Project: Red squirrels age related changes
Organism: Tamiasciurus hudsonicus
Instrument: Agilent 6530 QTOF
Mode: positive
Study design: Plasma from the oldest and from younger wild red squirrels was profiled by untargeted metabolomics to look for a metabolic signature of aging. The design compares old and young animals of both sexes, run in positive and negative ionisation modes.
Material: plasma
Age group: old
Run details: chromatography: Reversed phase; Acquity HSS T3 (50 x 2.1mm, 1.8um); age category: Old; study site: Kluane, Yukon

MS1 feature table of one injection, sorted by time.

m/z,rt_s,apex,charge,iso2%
908.531,1359,2.8e3,1,88
862.534,1359,2.7e3,-,-
894.541,1359,2.7e3,1,75
145.954,1359,1.5e4,-,-
441.297,1359,1.5e4,-,-
99.969,1359,1.3e4,-,-
321.241,1359,1.1e4,-,-
168.982,1359,1.0e4,1,-
662.421,1359,9.1e3,-,-
309.241,1359,9.1e3,-,-
141.960,1359,8.9e3,-,-
664.434,1359,8.2e3,-,-
732.444,1359,7.9e3,1,-
730.454,1359,6.4e3,-,-
676.432,1359,6.1e3,-,-
868.528,1359,5.4e3,1,-
636.591,1359,4.7e3,-,-
852.533,1359,4.4e3,-,-
772.466,1359,4.1e3,-,-
572.361,1359,3.9e3,-,-
719.441,1359,3.8e3,-,-
866.522,1359,3.7e3,1,-
632.391,1359,3.5e3,-,-
173.962,1359,3.1e3,-,-
495.346,1359,2.9e3,-,-
303.231,1360,1.1e4,-,-
379.282,1360,8.5e3,-,-
550.382,1360,7.7e3,-,-
432.778,1360,4.2e3,-,-
574.387,1360,3.6e3,-,-
964.656,1360,3.5e3,1,-
311.163,1360,1.5e4,2,-
291.648,1360,1.0e4,-,-
312.161,1360,6.8e3,2,-
289.649,1360,5.9e3,-,-
812.510,1360,2.8e3,-,-
814.010,1361,1.6e4,2,-
608.382,1361,7.0e3,-,-
813.009,1361,5.7e3,2,-
807.023,1361,2.7e3,-,-
